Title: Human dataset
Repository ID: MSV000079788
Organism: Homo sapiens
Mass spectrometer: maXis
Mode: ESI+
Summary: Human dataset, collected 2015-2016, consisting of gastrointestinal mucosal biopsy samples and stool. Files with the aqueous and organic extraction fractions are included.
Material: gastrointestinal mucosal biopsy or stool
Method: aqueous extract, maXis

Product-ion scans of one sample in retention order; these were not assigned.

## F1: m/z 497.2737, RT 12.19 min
105.037 18
112.996 22
140.068 17
146.006 15
156.963 17
169.026 77
184.074 21
214.088 14
235.044 17
247.036 15
248.194 19
263.230 16
276.976 21
286.950 15
288.977 16
301.846 14
323.198 14
339.292 15
341.302 15
342.306 24
356.210 15
429.299 19
438.177 16
451.264 15
465.231 39
466.241 26
495.251 14
497.273 100

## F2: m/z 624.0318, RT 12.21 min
331.954 3
393.969 5
413.975 3
415.971 4
455.985 3
475.994 5
477.989 8
540.005 14
541.008 3
558.013 8
622.029 100

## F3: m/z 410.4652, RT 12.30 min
100.030 9
112.999 12
113.974 10
121.099 11
135.118 11
149.097 11
155.138 12
165.023 13
169.025 10
170.009 10
175.106 11
184.068 24
185.009 9
186.963 13
188.920 11
201.028 10
214.256 11
215.046 17
219.044 11
252.149 11
264.264 13
265.279 9
267.099 14
269.097 9
271.158 10
341.045 11
383.714 9
410.467 100

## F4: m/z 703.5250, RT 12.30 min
95.963 9
133.090 11
139.974 9
140.997 11
142.006 10
142.972 8
170.006 9
184.014 18
184.071 24
186.013 8
186.084 11
198.026 8
247.990 8
267.102 10
294.354 11
336.174 11
338.182 19
339.187 18
341.295 9
357.215 9
361.296 9
393.968 9
639.126 8
640.464 11
640.499 9
700.590 11
701.437 9
703.523 100

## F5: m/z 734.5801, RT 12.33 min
113.073 5
129.101 5
155.019 4
161.081 5
184.076 100
185.081 12
185.141 5
226.769 4
238.127 4
300.203 5
318.312 4
327.165 5
341.316 4
373.245 4
379.259 4
400.091 4
436.302 4
457.849 4
499.157 4
525.157 4
549.122 4
554.522 12
555.521 8
567.259 4
587.819 4
655.384 4
691.119 5
734.590 12

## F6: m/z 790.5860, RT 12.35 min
123.123 3
184.080 100
185.083 11
186.092 4
212.112 3
265.262 5
267.275 4
339.301 3
341.319 6
603.556 7
604.563 7
605.572 32
606.575 14
607.584 5
788.638 7

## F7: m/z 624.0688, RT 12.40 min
393.994 5
415.997 3
456.014 4
476.022 4
478.017 5
540.038 14
558.048 7
622.066 100
624.071 5

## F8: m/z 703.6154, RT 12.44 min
104.117 6
107.971 6
149.028 7
151.157 6
152.166 6
161.109 6
162.056 6
176.987 7
184.085 100
184.123 10
185.090 7
204.037 6
207.192 6
213.062 7
239.269 6
250.262 9
279.295 5
285.163 6
289.306 7
300.217 7
301.168 6
338.179 6
339.022 6
339.315 7
371.322 6
413.072 7
661.316 6
701.196 6

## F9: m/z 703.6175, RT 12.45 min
104.109 5
125.010 9
139.999 4
157.000 5
165.136 5
170.014 5
184.085 100
185.090 7
189.025 4
191.014 4
197.006 5
249.179 4
250.269 7
265.290 4
301.231 5
308.978 5
340.030 5
341.323 5
355.218 5
384.746 4
389.321 4
391.332 5
404.772 4
407.340 5
422.410 5
440.252 5
582.419 6
583.518 5

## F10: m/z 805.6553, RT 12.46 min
60.895 12
103.057 10
104.062 11
130.059 10
141.124 10
159.105 12
184.089 28
184.111 14
187.092 12
191.127 10
192.154 11
245.020 15
270.140 11
300.156 11
303.243 10
339.352 14
376.169 12
392.221 12
502.287 11
507.236 11
575.822 11
580.368 11
620.595 13
661.648 11
672.391 13
688.908 11
763.995 11
805.652 100

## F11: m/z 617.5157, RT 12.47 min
145.181 37
174.959 19
175.007 21
218.179 19
226.933 19
270.009 20
281.163 22
289.966 35
291.250 22
311.969 26
331.979 35
337.269 33
339.271 28
340.306 22
351.985 22
371.989 21
392.028 26
393.999 29
414.011 39
416.008 25
456.027 33
476.026 28
478.032 44
494.034 21
540.045 100
558.062 27
615.522 54
617.514 93

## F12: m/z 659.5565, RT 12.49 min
103.061 11
138.066 11
139.070 12
146.916 12
147.051 11
177.128 11
184.086 14
184.906 18
211.046 10
230.268 10
300.950 15
301.157 10
302.774 12
334.880 10
338.886 11
341.023 11
369.225 10
375.066 13
384.701 12
407.937 12
426.245 10
431.081 12
431.300 11
462.122 10
516.230 14
534.172 10
616.218 11
659.553 100

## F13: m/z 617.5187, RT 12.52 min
124.101 34
145.177 35
156.973 34
208.001 40
230.950 36
269.957 33
270.936 38
273.149 38
324.305 37
337.258 68
339.273 97
340.279 44
351.990 44
374.203 33
393.994 46
394.032 33
416.017 47
427.970 38
444.867 35
476.026 66
478.029 58
478.065 38
540.043 94
557.199 48
558.047 66
558.119 33
615.521 56
617.516 100

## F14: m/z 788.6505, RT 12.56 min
184.082 100
185.084 11
339.308 3
341.319 3
603.562 5
605.580 22
606.581 9
786.633 5
788.654 5

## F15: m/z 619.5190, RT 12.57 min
125.999 6
248.990 6
267.957 7
269.949 6
287.960 6
289.958 7
290.940 7
291.953 8
331.971 18
333.968 6
351.978 11
352.960 6
353.972 6
373.984 5
393.988 23
395.986 6
413.997 17
415.991 12
456.013 23
458.004 8
476.014 28
478.012 38
540.032 100
541.034 11
558.043 35
559.046 6
602.051 6
619.521 7

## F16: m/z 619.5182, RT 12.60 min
248.991 5
269.948 9
287.961 5
289.960 8
290.941 8
291.951 6
309.969 5
311.012 5
329.974 5
331.967 14
333.965 6
339.267 9
351.978 7
352.961 11
353.973 6
371.985 6
373.979 9
393.990 18
413.996 21
415.991 18
456.010 17
458.002 8
476.017 22
478.013 41
540.032 100
541.034 8
558.043 31
619.519 15

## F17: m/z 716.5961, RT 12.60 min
59.089 6
101.063 6
109.104 9
129.117 7
184.082 16
240.151 6
252.280 20
254.256 11
264.280 100
265.286 20
266.258 6
272.269 11
282.292 9
300.302 6
309.192 6
378.281 7
397.087 6
506.512 9
507.512 7
515.998 6
518.520 17
519.520 6
520.523 9
536.524 24
537.534 6
538.553 7
555.253 7
698.599 7

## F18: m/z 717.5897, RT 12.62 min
110.073 8
124.098 8
125.009 9
133.093 11
141.132 8
158.101 9
159.100 7
184.081 43
184.897 7
204.097 7
225.997 9
247.248 11
252.279 42
264.279 100
265.282 29
272.268 12
282.291 31
506.513 16
507.518 10
518.516 39
519.519 11
520.518 18
536.524 29
537.522 10
551.116 8
589.188 7
698.580 19
704.104 7

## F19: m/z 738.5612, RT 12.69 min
125.007 12
131.073 12
133.113 10
146.000 11
157.123 10
162.916 10
184.077 88
184.894 9
185.080 11
297.014 9
299.258 9
301.256 8
316.165 13
327.034 9
342.240 10
403.320 10
415.325 9
467.365 8
477.297 8
490.190 9
497.280 11
594.599 8
597.195 8
598.264 9
606.294 9
608.204 9
736.577 10
738.566 100

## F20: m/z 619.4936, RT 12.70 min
248.980 5
269.942 6
274.934 6
287.949 6
289.947 9
309.950 6
329.958 7
331.956 14
333.949 5
339.252 17
351.965 8
371.971 6
373.963 5
393.974 22
395.964 9
413.979 15
415.973 17
455.989 20
457.984 6
475.996 23
477.994 27
496.003 6
540.010 100
541.012 13
558.021 29
559.019 5
616.479 5
619.496 20

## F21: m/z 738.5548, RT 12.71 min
184.074 54
185.074 10
207.043 8
217.081 7
243.942 7
284.821 7
316.775 8
329.312 7
337.252 7
399.125 8
406.758 9
409.809 9
423.124 8
447.063 9
453.309 10
459.275 8
478.959 8
497.250 10
498.340 8
521.736 8
532.521 8
534.086 8
581.181 8
581.233 9
622.484 8
664.308 8
735.452 9
738.553 100

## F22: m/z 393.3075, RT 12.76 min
98.872 8
115.968 8
135.126 9
145.022 10
149.028 100
150.034 10
152.035 10
155.042 13
156.986 8
159.000 10
173.025 9
174.991 9
176.014 8
181.055 10
181.159 8
184.986 10
198.096 9
199.033 11
246.984 9
251.137 10
252.860 9
255.913 8
294.830 9
313.177 16
347.339 9
349.231 8
375.364 9
393.306 12

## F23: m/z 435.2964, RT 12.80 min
94.993 7
95.088 7
102.951 7
105.072 6
113.002 61
113.974 9
114.023 6
115.006 6
121.109 7
141.965 8
145.019 6
149.026 81
149.054 7
149.076 7
150.035 6
159.002 6
167.037 7
169.028 100
170.031 11
176.985 7
179.983 6
193.094 7
195.077 8
203.076 6
214.253 6
242.291 6
313.173 6
345.166 7

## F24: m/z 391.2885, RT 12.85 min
113.071 8
121.035 8
141.041 7
142.997 8
147.113 8
149.025 100
156.995 7
168.919 8
169.009 7
174.987 7
184.028 7
184.891 13
197.049 7
199.003 7
208.018 9
221.138 7
227.278 14
235.148 6
246.234 11
257.011 7
269.130 8
302.912 7
317.202 8
322.821 6
324.258 6
347.305 8
351.339 8
389.261 9

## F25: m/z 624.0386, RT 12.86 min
393.974 3
475.997 3
477.993 5
540.009 16
558.019 5
622.034 100

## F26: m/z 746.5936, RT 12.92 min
113.106 6
165.087 5
184.070 100
185.074 11
247.206 5
253.259 5
279.161 6
285.813 5
304.103 7
310.276 7
314.006 5
323.066 5
388.844 6
412.791 5
417.375 5
477.064 5
485.997 5
488.077 5
496.811 5
508.281 6
522.527 5
540.930 6
545.503 5
603.487 5
605.541 14
639.992 5
682.536 6
690.285 5

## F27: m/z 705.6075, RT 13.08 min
98.999 6
125.004 6
176.033 6
184.080 100
185.082 13
195.117 6
218.924 6
260.976 7
264.291 6
266.284 7
282.283 6
284.300 10
294.947 6
313.283 12
313.357 6
322.091 8
325.231 6
330.208 7
339.190 6
341.318 6
353.824 6
376.333 6
445.197 6
504.539 7
522.546 9
564.557 8
657.440 6
703.470 8

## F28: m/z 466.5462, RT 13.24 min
109.104 18
113.008 10
137.083 9
141.957 11
149.028 22
155.020 9
155.109 9
156.983 12
160.992 12
168.044 9
169.041 11
173.088 9
187.014 9
197.948 17
229.121 10
256.094 9
270.325 9
279.973 9
284.192 13
285.958 9
293.220 10
297.145 11
299.355 10
356.114 11
359.212 9
395.013 9
421.359 9
466.543 100

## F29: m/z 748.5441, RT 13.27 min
91.057 15
97.068 15
109.066 13
109.105 13
123.042 13
124.885 13
131.092 15
147.118 16
184.076 100
185.084 13
204.193 13
211.157 15
213.138 13
266.292 13
279.271 15
335.296 14
343.993 15
354.296 13
364.270 21
365.278 13
385.283 88
387.296 53
457.287 15
498.291 14
511.386 14
543.490 13
611.287 14
745.593 18

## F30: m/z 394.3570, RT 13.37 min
125.088 2
134.100 14
135.103 5
135.862 2
145.020 2
156.984 2
159.119 2
163.111 2
170.981 2
173.022 2
182.025 2
184.997 2
189.013 5
192.828 2
201.028 2
248.258 2
281.226 2
282.228 3
312.277 2
323.270 3
324.275 2
333.194 2
336.263 2
349.217 2
392.309 2
392.380 2
392.786 2
394.359 100

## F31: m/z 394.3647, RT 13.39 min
106.069 1
134.103 12
135.106 2
282.233 1
322.266 2
322.317 1
323.274 4
324.283 1
394.365 100

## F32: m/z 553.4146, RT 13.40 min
97.102 5
102.070 6
149.138 6
183.183 6
184.897 6
200.956 6
237.250 5
241.876 5
247.160 5
251.136 5
252.278 8
263.210 8
264.281 11
282.296 11
294.208 5
312.195 5
312.820 5
313.196 100
314.198 20
318.322 5
327.257 5
365.220 5
431.218 4
510.333 5
538.547 8
538.605 6
551.848 5
553.413 55

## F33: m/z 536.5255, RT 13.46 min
121.105 3
169.034 6
202.196 3
209.198 4
250.262 18
251.264 8
252.275 6
256.277 5
262.263 100
263.264 22
264.277 26
265.279 3
280.274 20
281.277 7
282.290 8
488.504 4
498.311 4
501.511 4
518.514 5
519.512 4
536.533 4

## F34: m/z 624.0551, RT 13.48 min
393.983 6
456.003 4
476.010 4
478.005 6
540.023 14
558.036 3
622.051 100
624.054 3

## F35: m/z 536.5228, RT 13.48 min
70.084 4
91.887 3
93.122 4
95.085 3
121.104 6
140.117 3
164.156 3
167.114 3
192.848 4
219.072 4
250.262 21
251.263 4
252.276 10
255.032 4
262.151 4
262.262 100
262.300 4
263.265 28
264.277 34
265.280 8
280.273 12
281.273 7
281.314 4
282.289 13
414.192 4
469.147 4
497.293 5
518.507 4

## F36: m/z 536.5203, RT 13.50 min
93.068 4
136.120 4
153.038 3
158.969 3
181.008 3
205.131 3
212.246 3
220.914 4
250.261 9
252.274 9
253.276 3
262.261 100
263.265 29
264.277 49
265.283 13
279.173 3
279.230 4
280.272 8
281.275 6
282.287 7
283.182 3
374.769 3
449.254 3
488.500 3
497.290 6
518.511 6
520.518 4
534.503 6

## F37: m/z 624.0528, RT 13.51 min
331.967 3
393.984 6
413.988 3
415.984 4
456.001 4
476.007 5
478.007 6
540.023 14
558.034 7
622.050 100

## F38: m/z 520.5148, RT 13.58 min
107.090 5
113.003 5
115.053 5
184.887 5
190.902 5
192.190 5
238.906 5
247.243 6
250.258 17
251.048 9
252.268 17
261.206 5
264.273 100
265.274 39
268.267 8
282.284 15
283.282 10
303.025 5
307.108 12
308.123 5
325.110 6
329.137 5
363.178 8
403.835 5
419.238 9
420.224 5
482.286 5
518.471 7

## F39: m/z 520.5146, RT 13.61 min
95.085 4
158.968 4
184.078 4
184.892 7
187.109 4
236.238 4
238.049 4
238.256 6
238.289 3
240.269 4
250.257 12
251.048 6
252.269 11
256.268 4
262.258 6
264.271 100
265.273 19
266.273 3
282.283 18
283.289 3
321.236 3
363.176 5
364.182 3
419.237 5
476.311 3
502.506 4
517.389 3
518.452 3

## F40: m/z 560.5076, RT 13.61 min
158.971 9
176.066 9
184.887 10
187.047 8
216.924 8
222.105 10
230.082 9
231.009 13
262.251 9
264.273 13
275.252 9
288.160 8
306.283 9
332.126 11
335.241 11
351.163 9
354.981 9
380.684 10
393.291 10
395.284 10
449.253 9
463.350 9
485.268 10
515.284 12
558.225 11
558.490 9
558.566 10
560.507 100

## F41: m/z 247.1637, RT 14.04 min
107.059 10
121.887 6
124.086 100
125.092 7
126.088 8
148.085 53
149.088 14
159.075 9
159.098 12
162.100 11
165.108 5
166.113 20
172.108 8
189.109 7
200.089 9
206.146 8
221.866 6

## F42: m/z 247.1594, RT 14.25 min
107.054 7
108.963 5
123.093 6
124.084 100
125.085 10
136.079 8
148.085 37
149.096 9
150.063 8
159.120 6
165.107 23
166.100 8
188.134 7
189.106 9
202.118 8
220.178 8

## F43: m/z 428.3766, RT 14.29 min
104.002 7
130.067 9
147.073 7
149.129 6
156.985 8
158.961 18
167.098 8
185.883 7
186.898 6
189.125 6
190.899 12
201.118 7
203.062 11
213.118 10
225.038 9
226.942 22
234.070 9
286.158 8
301.127 6
311.283 12
313.289 7
315.178 7
321.270 10
336.149 6
359.181 9
386.216 7
414.377 7
428.374 100

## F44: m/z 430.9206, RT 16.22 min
90.978 9
112.046 8
129.100 8
133.983 7
134.038 8
151.118 9
156.028 7
158.934 7
158.966 100
158.994 10
160.922 8
161.026 7
165.015 8
169.988 6
171.019 7
176.976 8
178.165 8
182.902 7
218.063 7
226.956 89
229.929 6
230.110 9
242.290 6
252.893 8
304.912 6
344.227 8
355.174 7
374.237 8

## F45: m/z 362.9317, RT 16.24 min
90.976 9
128.070 9
158.967 100
173.076 8
175.145 10
182.124 8
182.899 9
184.895 9
187.134 12
189.114 7
214.004 8
214.098 8
226.954 61
266.230 9
275.244 8
278.149 8
279.142 10
294.939 8
305.179 12
317.282 9
318.160 10
319.167 10
319.192 8
323.161 10
332.185 10
345.197 10
361.156 9
361.202 9

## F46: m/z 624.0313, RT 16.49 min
393.970 4
455.986 3
475.992 4
477.989 6
540.005 14
558.015 4
622.030 100

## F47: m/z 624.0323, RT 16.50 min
393.969 3
477.987 6
540.004 11
558.014 4
622.029 100

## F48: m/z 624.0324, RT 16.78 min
477.987 6
540.004 13
558.015 4
622.029 100

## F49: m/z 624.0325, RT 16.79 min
393.968 4
477.988 5
540.004 12
558.014 4
622.029 100
